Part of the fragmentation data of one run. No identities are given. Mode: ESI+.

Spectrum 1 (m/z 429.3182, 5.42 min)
[237.1346, 3.2] / [240.1453, 2.9] / [251.1557, 3.6] / [269.9173, 3.4] / [311.2974, 10.4] / [312.2957, 4.1] / [347.9416, 2.8] / [380.1697, 3.4] / [427.2673, 4.6] / [429.3177, 100.0]

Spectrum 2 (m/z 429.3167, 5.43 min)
[159.0996, 3.3] / [223.1231, 3.4] / [245.0393, 3.4] / [246.8534, 3.3] / [247.1115, 5.3] / [311.2880, 6.1] / [342.9338, 3.1] / [418.2288, 3.3] / [427.1486, 4.3] / [429.3180, 100.0]

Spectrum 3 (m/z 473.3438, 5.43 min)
[117.0897, 11.5] / [119.0960, 2.9] / [133.0656, 2.7] / [175.1527, 3.1] / [218.9206, 2.9] / [263.0666, 2.6] / [266.1443, 3.0] / [337.6674, 3.2] / [357.0681, 3.3] / [473.3445, 100.0]

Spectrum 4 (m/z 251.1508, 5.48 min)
[86.0968, 7.7] / [93.0448, 14.2] / [110.0711, 40.2] / [122.0715, 11.8] / [146.0216, 11.8] / [175.9942, 9.4] / [181.0397, 12.6] / [206.1188, 7.7] / [249.0286, 8.1] / [251.1509, 100.0]

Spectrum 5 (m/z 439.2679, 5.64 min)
[99.0814, 9.6] / [101.0590, 28.0] / [166.9878, 4.6] / [198.1301, 6.1] / [287.1985, 6.0] / [346.1789, 5.3] / [391.0644, 5.5] / [436.7783, 7.2] / [437.2715, 5.5] / [439.2631, 100.0]

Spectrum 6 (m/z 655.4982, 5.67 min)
[101.1007, 4.4] / [115.1105, 100.0] / [117.0905, 20.6] / [159.1398, 7.2] / [173.1537, 63.0] / [174.1537, 7.9] / [175.1328, 5.4] / [231.1963, 8.9] / [233.1774, 6.6] / [245.1573, 4.7]

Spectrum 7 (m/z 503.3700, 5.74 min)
[99.0796, 20.0] / [115.0735, 14.0] / [117.0903, 100.0] / [175.1294, 48.6] / [211.1547, 8.9] / [233.1727, 12.4] / [273.1591, 12.1] / [347.1075, 10.2] / [406.9706, 8.9] / [408.1955, 9.5]

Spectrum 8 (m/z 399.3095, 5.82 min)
[116.0686, 9.2] / [130.9993, 5.2] / [174.9081, 6.7] / [200.1254, 5.6] / [225.1021, 5.2] / [233.1246, 4.9] / [259.2008, 5.1] / [315.9527, 4.9] / [379.2536, 5.6] / [399.3080, 100.0]

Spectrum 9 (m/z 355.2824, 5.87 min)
[86.0976, 13.7] / [261.9538, 8.9] / [271.1000, 9.9] / [289.1027, 17.1] / [307.0733, 10.1] / [310.9773, 8.4] / [311.0317, 8.4] / [314.0171, 10.4] / [331.3062, 14.0] / [355.2835, 100.0]

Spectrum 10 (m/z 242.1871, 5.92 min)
[84.0829, 12.0] / [86.0964, 18.2] / [112.0782, 9.7] / [120.0749, 14.8] / [159.0667, 8.3] / [164.0722, 8.3] / [192.9219, 10.0] / [197.1680, 13.1] / [225.1619, 69.8] / [242.1880, 100.0]

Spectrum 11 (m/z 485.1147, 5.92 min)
[81.0294, 7.4] / [101.0578, 6.0] / [101.9550, 4.1] / [197.1230, 4.0] / [209.0965, 4.1] / [215.0626, 4.7] / [225.0534, 4.3] / [227.0354, 5.6] / [483.3168, 4.1] / [485.1163, 100.0]

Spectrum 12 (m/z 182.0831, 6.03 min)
[86.0939, 15.0] / [93.0585, 10.5] / [128.9844, 12.5] / [138.0649, 12.0] / [151.0662, 11.0] / [153.1369, 16.0] / [153.1526, 14.0] / [155.1156, 27.5] / [157.9356, 14.5] / [182.0807, 100.0]

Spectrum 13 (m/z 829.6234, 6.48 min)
[101.0977, 19.7] / [115.1117, 96.9] / [116.1164, 13.5] / [117.0896, 24.7] / [173.1539, 100.0] / [175.1281, 13.5] / [231.1956, 20.2] / [232.1984, 8.1] / [233.1754, 6.4] / [425.3100, 6.1]

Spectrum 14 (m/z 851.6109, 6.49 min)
[115.1108, 0.9] / [173.1525, 0.9] / [389.2572, 0.9] / [847.6628, 1.0] / [851.6090, 100.0]

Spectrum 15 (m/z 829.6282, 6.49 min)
[101.0964, 7.3] / [115.1112, 100.0] / [116.1147, 5.3] / [117.0907, 20.1] / [173.1542, 94.3] / [174.1590, 9.1] / [175.1355, 5.9] / [217.1804, 3.2] / [231.1957, 21.6] / [289.2434, 4.1]

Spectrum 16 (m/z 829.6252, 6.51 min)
[101.0941, 6.3] / [115.0764, 6.5] / [115.1107, 90.5] / [116.1160, 5.8] / [117.0895, 18.3] / [173.1538, 100.0] / [174.1568, 13.0] / [175.1315, 7.4] / [231.1955, 23.3] / [233.1737, 8.9]

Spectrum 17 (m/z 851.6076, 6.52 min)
[115.1101, 0.9] / [173.1542, 0.7] / [847.6549, 1.2] / [851.6063, 100.0]

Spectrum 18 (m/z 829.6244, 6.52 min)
[101.0943, 5.0] / [115.0779, 4.6] / [115.1109, 88.6] / [117.0900, 17.7] / [173.1531, 100.0] / [174.1553, 11.6] / [175.1317, 6.1] / [231.1962, 26.2] / [233.1756, 6.1] / [289.2385, 5.1]

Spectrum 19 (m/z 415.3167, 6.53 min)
[79.0629, 9.2] / [99.0813, 26.0] / [101.0946, 11.6] / [115.1093, 15.3] / [117.0888, 100.0] / [175.1329, 28.5] / [176.1362, 8.9] / [193.1526, 7.7] / [234.1789, 10.4] / [343.8370, 10.2]

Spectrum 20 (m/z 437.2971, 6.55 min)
[81.0300, 5.5] / [167.0748, 3.3] / [174.0878, 3.9] / [209.0718, 3.3] / [232.1353, 3.9] / [276.1040, 3.9] / [418.1028, 3.1] / [434.7883, 3.4] / [435.2947, 5.3] / [437.2989, 100.0]

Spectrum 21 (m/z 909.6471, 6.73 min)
[115.1110, 0.7] / [159.1345, 0.8] / [173.1561, 1.4] / [677.4689, 0.6] / [905.6885, 1.8] / [909.6453, 100.0]

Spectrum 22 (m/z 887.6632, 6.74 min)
[101.0928, 10.0] / [115.1104, 92.2] / [116.1137, 12.1] / [117.0905, 33.1] / [173.1537, 100.0] / [174.1526, 10.7] / [175.1319, 8.5] / [231.1943, 23.5] / [233.1738, 7.7] / [289.2404, 10.3]

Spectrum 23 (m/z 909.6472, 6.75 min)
[115.1103, 0.8] / [173.1536, 2.0] / [231.1941, 0.7] / [331.2137, 0.6] / [905.6888, 1.4] / [906.6976, 0.8] / [909.6478, 100.0]

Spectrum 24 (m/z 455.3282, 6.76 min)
[81.0313, 26.0] / [115.1107, 89.9] / [116.1147, 14.5] / [117.0903, 65.6] / [173.1530, 100.0] / [184.8922, 9.5] / [233.1746, 10.3] / [251.1796, 12.6] / [371.2440, 9.4] / [429.2777, 9.9]

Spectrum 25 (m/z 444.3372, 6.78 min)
[87.0434, 6.6] / [99.0783, 6.2] / [108.0858, 8.9] / [115.1090, 19.6] / [117.0894, 100.0] / [135.0993, 6.9] / [149.0050, 5.6] / [173.1544, 14.3] / [175.1324, 19.3] / [233.1768, 6.1]

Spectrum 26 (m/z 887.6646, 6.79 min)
[101.0953, 6.7] / [115.0772, 4.7] / [115.1115, 82.8] / [116.1158, 10.0] / [117.0902, 33.8] / [173.1523, 100.0] / [174.1575, 9.9] / [175.1328, 11.4] / [231.1955, 28.1] / [289.2386, 4.7]

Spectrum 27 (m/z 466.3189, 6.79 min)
[132.0789, 1.3] / [174.0871, 1.5] / [194.9262, 1.3] / [242.0230, 1.4] / [407.6808, 1.4] / [409.9215, 1.3] / [463.3097, 6.4] / [463.8089, 6.0] / [464.3140, 3.5] / [466.3200, 100.0]

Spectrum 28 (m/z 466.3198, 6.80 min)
[159.1425, 1.3] / [173.1652, 1.4] / [174.1527, 1.5] / [181.1720, 1.3] / [191.0547, 1.3] / [247.1213, 1.4] / [329.1787, 1.4] / [364.6652, 1.4] / [463.3107, 5.5] / [466.3192, 100.0]

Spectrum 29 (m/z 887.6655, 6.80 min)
[101.0941, 13.6] / [115.1114, 100.0] / [117.0905, 17.9] / [118.0906, 5.5] / [173.1536, 99.6] / [174.1581, 6.2] / [175.1297, 7.3] / [231.1978, 18.9] / [233.1760, 5.1] / [309.2205, 4.4]

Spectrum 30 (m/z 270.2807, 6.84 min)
[115.9619, 9.4] / [120.0824, 12.5] / [123.1168, 8.3] / [142.9988, 9.8] / [156.1638, 9.4] / [160.9835, 12.5] / [190.0044, 10.9] / [225.1183, 9.8] / [240.1504, 8.7] / [270.2813, 100.0]

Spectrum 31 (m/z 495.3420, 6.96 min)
[81.0291, 2.1] / [115.1098, 5.6] / [173.1517, 3.2] / [191.0186, 1.5] / [213.1577, 1.8] / [214.1469, 1.8] / [217.1293, 1.5] / [341.3034, 2.1] / [485.3557, 2.0] / [495.3416, 100.0]

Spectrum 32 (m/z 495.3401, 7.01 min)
[81.0286, 0.7] / [115.1129, 3.7] / [117.0876, 0.6] / [173.1535, 2.4] / [185.1329, 0.6] / [347.2225, 0.6] / [369.2653, 0.9] / [492.3310, 2.3] / [492.8321, 0.7] / [495.3402, 100.0]

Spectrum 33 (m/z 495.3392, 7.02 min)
[81.0320, 1.1] / [115.1113, 2.5] / [117.0885, 0.5] / [173.1519, 1.1] / [174.1552, 0.8] / [185.1350, 0.8] / [249.0943, 0.7] / [492.3306, 0.9] / [492.8288, 1.7] / [495.3389, 100.0]

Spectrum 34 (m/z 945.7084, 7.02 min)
[101.0955, 15.6] / [115.1106, 79.1] / [116.1147, 6.6] / [117.0885, 11.2] / [173.1531, 100.0] / [174.1567, 11.5] / [175.1328, 12.7] / [231.1961, 29.6] / [233.1740, 7.6] / [289.2380, 6.7]

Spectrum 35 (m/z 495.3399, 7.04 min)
[81.0300, 0.9] / [115.1103, 1.2] / [117.0880, 1.0] / [173.1525, 2.1] / [174.8990, 1.0] / [211.1444, 0.8] / [492.3246, 1.8] / [492.8290, 0.9] / [493.3364, 1.1] / [495.3399, 100.0]

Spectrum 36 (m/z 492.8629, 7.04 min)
[115.1110, 100.0] / [173.1531, 44.0] / [185.1371, 25.6] / [219.1545, 25.6] / [227.1096, 19.0] / [371.2426, 36.9] / [390.2678, 19.0] / [443.3062, 20.8] / [445.3136, 20.2] / [489.0121, 21.4]

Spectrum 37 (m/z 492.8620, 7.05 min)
[81.0303, 63.8] / [115.1112, 100.0] / [125.0806, 43.5] / [173.1575, 37.7] / [185.1416, 37.7] / [229.1506, 43.5] / [230.1245, 40.6] / [333.0921, 44.9] / [409.7031, 40.6] / [447.2844, 39.1]

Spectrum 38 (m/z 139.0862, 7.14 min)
[78.9253, 9.2] / [112.1131, 17.9] / [116.9711, 6.4] / [119.9551, 5.5] / [120.0456, 11.5] / [121.0759, 21.1] / [126.9667, 10.6] / [134.9893, 16.5] / [139.0878, 100.0]

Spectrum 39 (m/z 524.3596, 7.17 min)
[81.0298, 4.6] / [115.1120, 2.9] / [117.0862, 1.5] / [118.0924, 1.3] / [173.1554, 3.1] / [177.0502, 1.0] / [231.1982, 1.0] / [521.8515, 1.4] / [522.3379, 1.3] / [524.3595, 100.0]

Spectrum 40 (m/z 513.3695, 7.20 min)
[81.0302, 56.3] / [99.0798, 9.0] / [101.0967, 16.7] / [115.1110, 100.0] / [117.0894, 55.9] / [173.1544, 74.9] / [175.1324, 15.2] / [185.1326, 14.2] / [231.1942, 27.5] / [369.2599, 10.8]

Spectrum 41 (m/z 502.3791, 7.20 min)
[87.0435, 5.5] / [99.0794, 15.7] / [108.0856, 10.6] / [115.0712, 3.8] / [115.1110, 30.2] / [117.0899, 100.0] / [118.0936, 9.6] / [173.1523, 11.0] / [175.1314, 28.9] / [233.1766, 7.1]

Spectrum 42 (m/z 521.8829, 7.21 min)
[81.0286, 62.8] / [115.1112, 100.0] / [117.0918, 18.9] / [173.1524, 90.4] / [174.1575, 20.8] / [185.1333, 11.2] / [231.1927, 25.2] / [311.2320, 18.9] / [371.2406, 26.6] / [387.2653, 11.2]

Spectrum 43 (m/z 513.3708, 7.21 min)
[81.0300, 58.4] / [101.0951, 10.9] / [115.1105, 96.1] / [116.1132, 10.2] / [117.0898, 52.2] / [173.1536, 100.0] / [174.1557, 10.7] / [175.1331, 16.9] / [231.1960, 24.6] / [371.2398, 9.5]

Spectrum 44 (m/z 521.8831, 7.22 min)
[81.0305, 51.3] / [115.1107, 100.0] / [117.0888, 32.9] / [173.1537, 76.6] / [185.1351, 18.8] / [231.1956, 29.9] / [243.1761, 13.5] / [249.2060, 9.3] / [311.2122, 11.9] / [505.3340, 12.7]

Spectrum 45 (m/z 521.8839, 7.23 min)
[81.0310, 40.7] / [115.1108, 94.3] / [116.1159, 17.4] / [173.1538, 100.0] / [174.1580, 22.9] / [175.1291, 12.8] / [185.1339, 35.2] / [214.1518, 19.7] / [231.1957, 30.2] / [371.2411, 14.9]

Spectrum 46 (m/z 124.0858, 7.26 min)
[106.0703, 5.4] / [115.9632, 7.6] / [124.0848, 100.0]

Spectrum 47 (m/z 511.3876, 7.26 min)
[81.0302, 48.4] / [115.1105, 88.2] / [117.0917, 38.3] / [173.1530, 100.0] / [175.1343, 19.9] / [214.1547, 21.9] / [231.1951, 37.2] / [369.2558, 23.3] / [371.2373, 30.8] / [445.3113, 23.1]

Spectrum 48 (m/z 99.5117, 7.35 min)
[88.0061, 15.3] / [97.0090, 100.0] / [98.0068, 7.9]

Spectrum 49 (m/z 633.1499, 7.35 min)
[223.0603, 5.6] / [225.0431, 6.4] / [226.0365, 3.7] / [227.0421, 5.5] / [287.0097, 3.8] / [297.0867, 3.7] / [301.0597, 4.4] / [373.1028, 8.2] / [448.1430, 4.3] / [633.1522, 100.0]

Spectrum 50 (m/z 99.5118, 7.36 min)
[78.9988, 20.9] / [88.0051, 38.8] / [97.0091, 100.0] / [97.0329, 18.7] / [97.0834, 10.8] / [98.0054, 25.9]

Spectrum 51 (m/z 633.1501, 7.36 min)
[224.0691, 5.2] / [225.0464, 9.2] / [355.0639, 4.1] / [360.8187, 4.0] / [371.0892, 4.9] / [372.0913, 6.3] / [373.1011, 5.7] / [484.0903, 4.9] / [631.4412, 4.8] / [633.1465, 100.0]

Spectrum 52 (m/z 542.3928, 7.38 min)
[81.0302, 85.4] / [101.0975, 22.5] / [115.1114, 82.8] / [117.0903, 61.4] / [173.1551, 100.0] / [175.1335, 24.8] / [214.1576, 14.7] / [231.1951, 20.4] / [233.1785, 22.9] / [387.2696, 17.2]

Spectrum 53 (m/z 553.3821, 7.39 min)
[81.0302, 1.9] / [115.1115, 4.4] / [116.1148, 0.9] / [117.0903, 1.7] / [173.1537, 2.2] / [185.1345, 1.2] / [447.2959, 0.7] / [505.3304, 0.7] / [551.3448, 0.7] / [553.3831, 100.0]

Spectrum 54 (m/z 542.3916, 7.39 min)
[81.0303, 43.1] / [115.1113, 92.0] / [117.0904, 34.4] / [173.1537, 100.0] / [174.1568, 19.8] / [185.1347, 12.2] / [231.1975, 18.6] / [311.2201, 11.2] / [387.2760, 10.6] / [429.2822, 10.2]

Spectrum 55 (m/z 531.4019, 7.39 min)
[77.0580, 6.6] / [99.0792, 17.4] / [101.0953, 12.3] / [115.0733, 11.3] / [115.1112, 36.3] / [117.0915, 100.0] / [118.0963, 9.7] / [173.1528, 17.7] / [175.1315, 37.1] / [233.1727, 15.1]

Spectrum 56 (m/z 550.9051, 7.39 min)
[81.0300, 49.8] / [101.0956, 17.7] / [115.1111, 100.0] / [116.1137, 14.0] / [117.0889, 36.0] / [173.1527, 70.0] / [185.1344, 50.0] / [231.1974, 27.4] / [331.2134, 17.4] / [447.2934, 14.4]

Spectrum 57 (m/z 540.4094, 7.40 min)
[81.0301, 53.4] / [115.1106, 92.4] / [117.0899, 56.9] / [173.1541, 100.0] / [174.1539, 12.2] / [175.1340, 12.5] / [185.1337, 12.0] / [231.1967, 22.3] / [233.1768, 24.5] / [282.2820, 10.6]

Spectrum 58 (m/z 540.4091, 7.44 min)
[81.0303, 68.4] / [101.0952, 12.1] / [115.1109, 100.0] / [116.1146, 15.4] / [117.0901, 46.6] / [173.1531, 99.4] / [175.1333, 19.8] / [185.1355, 13.4] / [231.1928, 36.6] / [371.2406, 12.9]

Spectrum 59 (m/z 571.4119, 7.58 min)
[81.0304, 76.2] / [101.0956, 15.3] / [115.1110, 100.0] / [117.0893, 50.0] / [173.1529, 72.9] / [174.1576, 10.7] / [175.1325, 19.0] / [185.1344, 21.7] / [231.1940, 35.7] / [289.2299, 12.6]

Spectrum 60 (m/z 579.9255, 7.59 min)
[81.0306, 49.5] / [115.1099, 100.0] / [117.0901, 33.0] / [173.1537, 82.9] / [175.1332, 15.7] / [185.1323, 24.1] / [214.1559, 47.6] / [231.1980, 19.0] / [243.1759, 15.4] / [429.2826, 16.5]

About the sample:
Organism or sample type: Escherichia coli
MS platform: maXis 4G
Extract: solid-phase extraction, methanol eluate
Medium: tryptic soy broth
Material: culture supernatant
Dataset: AMG Bloom Attack
